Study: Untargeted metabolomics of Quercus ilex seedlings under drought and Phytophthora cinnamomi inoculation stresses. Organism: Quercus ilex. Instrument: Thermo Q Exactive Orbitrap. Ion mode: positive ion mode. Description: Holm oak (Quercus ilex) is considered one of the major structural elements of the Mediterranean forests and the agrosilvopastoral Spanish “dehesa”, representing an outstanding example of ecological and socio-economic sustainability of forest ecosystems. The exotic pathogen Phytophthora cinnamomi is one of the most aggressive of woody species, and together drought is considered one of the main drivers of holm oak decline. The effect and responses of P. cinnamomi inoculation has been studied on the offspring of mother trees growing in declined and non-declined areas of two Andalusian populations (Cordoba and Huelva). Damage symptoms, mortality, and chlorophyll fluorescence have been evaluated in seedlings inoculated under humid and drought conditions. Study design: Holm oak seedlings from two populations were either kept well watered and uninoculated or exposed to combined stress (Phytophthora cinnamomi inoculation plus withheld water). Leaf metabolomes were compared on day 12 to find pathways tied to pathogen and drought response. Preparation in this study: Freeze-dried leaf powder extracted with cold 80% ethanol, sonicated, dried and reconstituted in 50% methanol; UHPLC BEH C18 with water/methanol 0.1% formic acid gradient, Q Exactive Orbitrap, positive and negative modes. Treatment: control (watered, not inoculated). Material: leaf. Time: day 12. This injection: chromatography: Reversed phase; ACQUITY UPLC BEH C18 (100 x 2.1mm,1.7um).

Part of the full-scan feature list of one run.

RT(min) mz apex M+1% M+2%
10.32 355.2812 7.7e6 21 -
10.32 172.1327 5.9e6 11 -
10.32 194.1147 4.1e6 12 -
10.32 561.3962 2.3e6 32 -
10.32 188.1276 1.7e6 - -
10.32 165.1120 1.6e6 - -
10.32 187.1325 1.4e6 - -
10.32 109.1009 1.3e6 - -
10.33 292.2031 7.6e6 19 6
10.33 507.4874 7.2e6 35 6
10.33 237.2208 4.5e6 15 -
10.33 344.2164 3.5e6 24 -
10.33 406.1869 1.9e6 - -
10.33 322.2222 1.8e6 - -
10.33 907.4641 1.5e6 53 -
10.33 219.2104 1.4e6 - -
10.33 299.3047 1.3e6 - -
10.33 285.2897 2.0e6 - -
10.34 677.3704 4.7e6 34 -
10.34 104.1067 3.9e6 - -
10.34 520.3387 2.8e6 29 -
10.34 347.1715 1.9e6 35 -
10.34 542.3207 1.6e6 28 -
10.34 279.6463 1.6e6 - -
10.35 333.2393 3.8e6 23 -
10.35 329.2443 1.3e6 - -
10.36 313.1768 4.3e6 20 -
10.36 302.2447 2.7e6 21 -
10.36 478.2917 1.4e6 28 -
10.36 277.2133 1.6e6 - -
10.36 179.0699 1.3e6 - -
10.37 326.1996 1.5e6 - -
10.38 325.2342 4.2e6 20 9
10.38 353.2678 3.6e6 23 -
10.38 391.2236 2.4e6 23 -
10.38 437.2202 1.5e6 27 -
10.38 991.5582 1.6e6 61 16
10.38 370.2943 1.5e6 33 -
10.39 253.2132 7.1e6 15 -
10.39 425.2865 3.6e6 26 -
10.39 367.2811 3.3e6 20 -
10.39 609.3385 1.6e6 37 -
10.40 539.3179 9.1e6 31 7
10.40 745.4120 3.1e6 44 15
10.40 278.1451 1.4e6 - -
10.40 374.3021 5.3e6 25 -
10.40 376.3178 5.1e6 25 -
10.40 336.3254 1.3e6 29 -
10.40 352.3203 1.3e6 21 -
10.41 315.2524 3.9e6 16 -
10.41 275.2576 2.6e6 19 -
10.41 335.2550 2.5e6 24 -
10.42 90.9764 8.4e6 - -
10.43 497.3591 9.6e6 33 5
10.43 385.2916 8.8e6 22 4
10.43 677.3706 7.9e6 36 8
10.43 429.3178 7.4e6 24 -
10.43 473.3439 5.1e6 28 -
10.43 517.3700 3.3e6 28 -
10.43 465.2814 2.6e6 30 -
10.43 347.1715 2.3e6 32 -
10.43 561.3962 2.2e6 28 -
10.43 331.2836 1.7e6 18 -
10.43 605.4225 1.6e6 36 -
10.43 512.4147 1.5e6 26 -
10.43 468.3885 1.4e6 - -
10.43 134.9962 1.0e7 - -
10.43 481.3644 4.0e6 31 -
10.44 679.4168 2.0e6 44 -
10.45 357.2029 4.8e6 19 -
10.45 309.2393 1.7e6 - -
10.45 479.3486 2.2e6 33 -
10.46 90.9764 8.8e6 - -
10.46 74.0962 7.4e6 - -
10.47 425.3768 3.8e6 34 -
10.47 491.2967 2.0e6 28 -
10.47 102.1275 4.9e6 - -
10.48 79.0751 2.7e6 - -
10.48 339.3366 2.4e6 28 -
10.48 438.2192 2.1e6 22 -
10.48 184.1692 1.7e6 - -
10.48 382.1880 1.3e6 - -
10.48 370.2320 8.4e6 20 -
10.48 311.3051 5.6e6 24 -
10.48 245.2258 4.7e6 24 -
10.48 348.2377 3.8e6 35 15
10.48 325.3204 3.4e6 24 -
10.48 432.2025 2.5e6 17 -
10.48 580.3959 2.3e6 34 -
10.48 299.2366 2.3e6 47 -
10.48 75.5601 1.8e6 - -
10.48 198.1850 1.6e6 - -
10.48 323.3043 1.5e6 - -
10.48 142.1223 1.3e6 - -
10.48 170.1536 1.3e6 - -
10.48 210.1848 1.3e6 - -
10.49 311.2549 8.6e6 18 -
10.49 423.2387 1.3e6 51 -
10.50 829.5058 5.0e6 47 13
10.50 515.3181 1.7e6 29 -
10.50 350.3256 1.7e6 26 -
10.51 522.3544 4.5e6 30 -
10.51 544.3361 3.3e6 25 -
10.51 575.4117 3.2e6 31 -
10.51 394.3519 3.1e6 22 -
10.51 280.6544 2.7e6 32 -
10.51 438.3780 2.6e6 26 -
10.51 526.4302 2.2e6 32 -
10.51 377.3252 1.8e6 21 -
10.51 619.4377 1.7e6 35 -
10.51 351.2494 1.5e6 - -
10.51 487.3595 1.2e7 27 4
10.51 531.3856 5.8e6 30 -
10.51 482.4040 3.0e6 27 -
10.51 277.2132 2.4e6 17 -
10.52 104.1067 1.2e7 5 -
10.52 326.2449 2.1e6 30 -
10.52 90.9764 9.0e6 - -
10.52 496.3386 5.4e6 33 -
10.52 518.3205 3.6e6 22 -
10.52 267.6465 2.6e6 28 -
10.52 497.3592 2.0e6 31 -
10.53 349.2705 1.2e7 22 -
10.53 377.2654 5.2e6 24 -
10.53 327.2887 3.2e6 19 -
10.53 616.5264 2.1e6 48 -
10.54 352.2151 3.4e6 17 -
10.54 306.2189 1.7e6 - -
10.54 615.4219 1.5e6 41 -
10.54 399.2409 8.3e6 23 -
10.54 353.2445 7.5e6 23 8
10.54 501.3541 5.6e6 32 6
10.54 405.2579 5.4e6 21 -
10.54 315.2888 5.3e6 20 -
10.54 265.2521 3.9e6 26 -
10.54 604.5263 3.2e6 38 -
10.54 651.5521 2.5e6 50 -
10.54 346.3308 2.2e6 27 -
10.54 360.3466 1.6e6 - -
10.54 325.2344 1.4e6 - -
10.54 332.3151 1.4e6 - -
10.54 383.2635 1.3e6 28 -
10.55 439.3562 4.0e6 26 -
10.56 441.3719 9.4e6 36 5
10.56 423.3610 2.7e6 35 -
10.56 541.3335 3.7e6 34 30
10.57 337.3066 9.9e6 23 -
10.57 441.2814 3.2e6 22 -
10.58 90.9764 1.0e7 - -
10.58 515.3180 3.6e6 26 -
10.58 339.2498 1.8e6 24 -
10.59 317.1782 9.7e6 18 -
10.59 323.1951 5.5e6 20 -
10.59 301.2006 1.9e6 24 -
10.59 363.1835 1.6e6 - -
10.60 256.2629 1.1e7 16 -
10.60 104.1067 5.5e6 5 -
10.60 522.3544 2.4e6 32 -
10.60 544.3361 1.5e6 30 -
10.60 280.6543 1.4e6 24 -
10.60 393.2392 1.3e6 - -
10.61 501.3541 1.9e6 - -
10.61 497.3590 2.8e6 36 -
10.62 322.2710 2.1e6 21 -
10.63 328.2604 8.4e6 22 -
10.63 98.9839 6.9e6 - -
10.63 306.2785 2.2e6 23 -
10.63 351.2498 1.3e6 - -
10.64 439.3561 6.2e6 33 -
10.64 479.3485 5.0e6 34 -
10.64 541.3345 3.0e6 24 -
10.64 191.1790 2.0e6 - -
10.64 90.9764 1.1e7 - -
10.64 505.2527 2.7e6 28 -
10.65 294.2188 5.3e6 20 6
10.65 207.1739 3.1e6 18 -
10.65 533.5005 1.3e7 35 6
10.65 340.2152 8.7e6 16 -
10.65 511.5186 2.1e6 35 -
10.65 372.2412 1.3e6 - -
10.67 736.6198 1.5e6 53 -
10.67 457.3665 1.3e6 28 -
10.67 376.3176 1.3e6 - -
10.68 441.3718 1.1e7 34 5
10.68 423.3612 8.0e6 30 -
10.68 543.3345 7.1e6 32 7
10.68 458.3980 1.8e6 33 -
10.68 497.3384 1.6e6 37 -
10.68 549.3517 1.5e6 41 -
10.68 75.0439 1.0e7 - -
10.69 325.2707 5.0e6 22 -
10.70 353.2654 4.9e6 24 -
10.70 501.3751 3.7e6 27 -
10.70 545.4011 1.8e6 - -
10.70 408.3673 1.5e6 28 -
10.70 369.2966 1.2e7 21 -
10.70 90.9764 1.1e7 - -
10.70 413.3228 1.0e7 24 4
10.70 457.3489 7.4e6 30 -
10.70 220.9340 3.1e6 - -
10.71 74.0962 9.1e6 - -
10.71 290.2447 4.9e6 20 -
10.71 303.2312 1.5e6 - -
10.71 102.1275 5.2e6 - -
10.71 268.2631 4.6e6 19 -
10.72 301.2520 1.2e7 37 -
10.72 341.3523 3.2e6 - -
10.72 390.1973 2.3e6 - -
10.72 424.2182 1.3e6 - -
10.73 313.3202 6.9e6 31 -
10.73 441.8876 6.5e6 63 -
10.73 327.3358 6.3e6 21 -
10.73 647.5018 5.9e6 38 7
10.73 350.2530 5.1e6 26 18
10.73 440.2351 4.8e6 21 -
10.73 247.2415 4.1e6 21 -
10.73 76.0639 3.6e6 - -
10.73 382.2024 3.6e6 23 85
10.73 325.3211 3.2e6 17 -
10.73 70.5684 2.9e6 - -
10.73 361.2341 2.6e6 - -
10.73 502.2053 2.2e6 20 -
10.73 582.4118 2.1e6 43 -
10.73 582.5229 1.7e6 110 -
10.73 73.2393 1.4e6 - -
10.73 370.2239 1.4e6 - -
10.73 184.1691 1.4e6 - -
10.73 434.2181 4.7e6 26 -
10.73 382.2789 3.9e6 30 -
10.73 418.2019 1.9e6 - -
10.74 482.3826 1.9e6 - -
10.74 356.2791 1.4e6 - -
10.75 485.3592 2.9e6 35 -
10.76 495.3798 1.4e6 30 -
10.76 379.2810 3.6e6 23 -
10.76 415.2360 1.8e6 25 -
10.76 634.5371 1.5e6 42 -
10.77 449.3379 2.7e6 22 -
10.77 573.5319 1.4e6 41 -
10.78 496.2940 2.1e6 28 -
10.79 466.5337 1.8e6 44 -
10.79 140.0679 1.3e6 - -
10.80 505.2528 2.2e6 24 -
10.80 319.1938 1.6e6 - -
10.82 330.2761 1.1e7 20 -
10.82 308.2942 3.0e6 19 -
10.82 457.3490 2.3e6 24 -
10.82 501.3750 1.7e6 27 -
10.83 325.2706 3.7e6 19 -
10.83 369.2967 3.4e6 21 -
10.83 413.3229 2.7e6 27 -
10.83 270.2786 1.9e6 20 -
10.84 292.2605 3.7e6 - -
10.85 365.3018 1.4e6 19 -
10.87 507.2685 1.4e6 26 -
10.89 318.2761 8.4e6 18 -
10.90 296.2943 2.7e6 20 -
10.90 337.3067 1.6e6 - -
10.90 305.2444 1.5e6 - -
10.90 323.2550 1.7e6 - -
10.91 495.3797 2.7e6 33 -
10.91 494.5648 1.2e7 37 6
10.93 367.2810 1.7e6 22 -
10.94 306.2761 1.8e6 18 -
10.95 465.3693 1.8e6 36 -
10.97 625.5865 2.5e6 47 -
10.97 508.5806 1.4e6 34 -
10.97 569.4012 1.4e6 30 -
10.97 437.3228 3.8e6 28 -
10.97 327.2200 3.4e6 21 -
10.97 525.3750 2.2e6 30 -
10.97 341.1994 1.7e6 - -
10.97 393.2967 1.5e6 - -
10.98 481.3490 2.9e6 27 -
10.98 350.3022 2.7e6 23 -
11.00 306.2762 1.1e7 19 -
11.00 284.2943 5.1e6 18 -
11.00 467.2430 3.4e6 35 11
11.02 321.2095 1.6e6 26 -
11.02 367.2148 1.6e6 - -
11.02 353.2355 1.5e6 26 -
11.02 463.3537 1.5e6 36 -
11.03 149.0229 5.2e6 - -
11.03 429.2392 5.2e6 27 -
11.03 450.3568 2.5e6 30 -
11.03 181.0491 1.5e6 - -
11.04 332.2917 8.0e6 19 -
11.04 310.3098 2.9e6 24 -
11.04 803.5416 1.9e6 58 -
11.05 371.3147 2.3e6 30 -
11.08 381.2967 6.8e6 24 -
11.08 536.6117 1.7e6 43 -
11.09 185.0417 3.5e6 - -
11.11 481.2832 2.6e6 30 -
11.15 125.9860 1.0e7 - -
11.17 679.5472 5.6e6 43 12
11.18 173.9845 2.7e6 - -
11.23 533.2843 1.3e6 - -
11.26 116.9814 1.3e6 - -
11.27 355.2513 2.0e6 - -
11.29 419.3147 3.7e6 29 -
11.29 457.2704 2.7e6 29 -
11.29 478.3881 1.3e6 27 -
11.31 360.3229 4.7e6 24 -
11.31 338.3410 1.2e6 - -
11.34 116.9815 1.4e6 - -
11.36 455.3122 2.9e6 33 -
11.40 149.0055 1.6e6 - -
11.46 149.0168 1.3e6 - -
11.51 603.5423 2.0e6 41 -
11.52 116.9817 1.3e6 - -
11.53 116.9900 1.3e6 - -
11.54 469.3279 1.0e7 32 7
11.54 447.3448 1.5e6 33 -
11.57 149.0056 1.5e6 - -
11.58 362.3386 1.7e6 25 -
11.59 441.3329 3.6e6 28 -
11.61 116.9900 1.3e6 - -
11.61 173.9845 2.6e6 - -
11.65 149.0055 1.5e6 - -
11.68 162.9912 2.0e6 - -
11.73 116.9900 1.4e6 - -
11.73 376.3542 1.4e6 35 -
11.73 149.0181 1.5e6 - -
11.74 149.0058 1.4e6 - -
11.75 149.0068 1.5e6 - -
11.78 631.5736 9.4e6 46 9
11.78 162.9912 2.1e6 - -
11.80 116.9900 1.3e6 - -
11.81 149.0058 1.3e6 - -
11.82 116.9818 1.4e6 - -
11.86 116.9822 1.5e6 - -
11.86 498.9002 1.3e6 - -
11.87 116.9816 1.5e6 - -
11.91 116.9902 1.3e6 - -
11.92 430.9129 2.0e6 - -
11.92 149.0058 1.4e6 - -
11.92 173.9845 2.4e6 - -
11.95 116.9819 1.5e6 - -
11.95 217.0678 1.5e6 - -
11.98 149.0062 1.6e6 19 -
12.00 961.8022 5.6e6 61 20
12.01 116.9813 1.4e6 - -
12.02 569.3802 6.6e6 36 7
12.03 475.4137 1.3e6 24 -
12.04 685.4344 8.9e6 49 9
12.04 492.4402 3.3e6 36 -
12.04 701.4083 1.6e6 49 -
12.04 559.3658 1.3e6 - -
12.04 116.9898 1.3e6 - -
12.04 663.4521 1.9e6 49 -
12.05 722.5261 2.7e6 52 -
12.08 929.8239 2.9e6 69 23
12.08 149.0063 1.6e6 - -
12.11 149.0060 1.6e6 - -
12.12 236.0711 2.4e6 - -
12.14 116.9822 1.3e6 - -
12.17 162.9912 2.3e6 - -
12.18 197.0781 1.5e6 - -
12.19 116.9901 1.4e6 - -
12.20 116.9815 1.6e6 - -
12.23 149.0062 1.6e6 - -
12.26 173.9846 2.4e6 - -
12.26 149.0181 1.6e6 - -
12.26 304.2993 1.5e6 - -
12.29 116.9821 1.5e6 - -
12.31 149.0168 1.4e6 - -
12.32 116.9900 1.4e6 - -
12.32 149.0179 1.6e6 - -
12.33 204.9567 1.4e6 - -
12.35 116.9815 1.5e6 - -
12.35 149.0060 1.9e6 - -
12.36 158.1536 2.0e6 - -
12.39 116.9815 1.7e6 - -
12.40 162.9912 2.5e6 - -
12.40 149.0063 1.9e6 - -
12.41 116.9900 1.4e6 - -
12.42 220.9341 1.1e7 - -
12.42 424.8959 2.7e6 - -
12.42 149.0069 1.6e6 - -
12.43 88.1118 7.5e6 - -
12.46 163.0127 2.7e6 - -
12.48 149.0057 1.8e6 - -
12.50 269.0967 1.5e6 - -
12.50 173.0781 5.6e6 - -
12.50 492.8833 1.6e6 - -
12.53 211.1300 1.6e6 - -
12.53 116.9900 1.4e6 - -
12.54 149.0176 1.7e6 - -
12.55 116.9901 1.5e6 - -
12.57 116.9814 1.7e6 - -
12.57 201.0999 1.5e6 - -
12.57 116.9817 1.9e6 - -
12.57 201.1017 1.4e6 - -
12.57 217.1041 1.3e6 - -
12.61 130.1588 2.1e6 - -
12.62 116.9822 1.7e6 - -
12.62 288.9216 8.9e6 - -
12.62 362.9256 2.7e6 - -
12.64 356.9087 3.6e6 - -
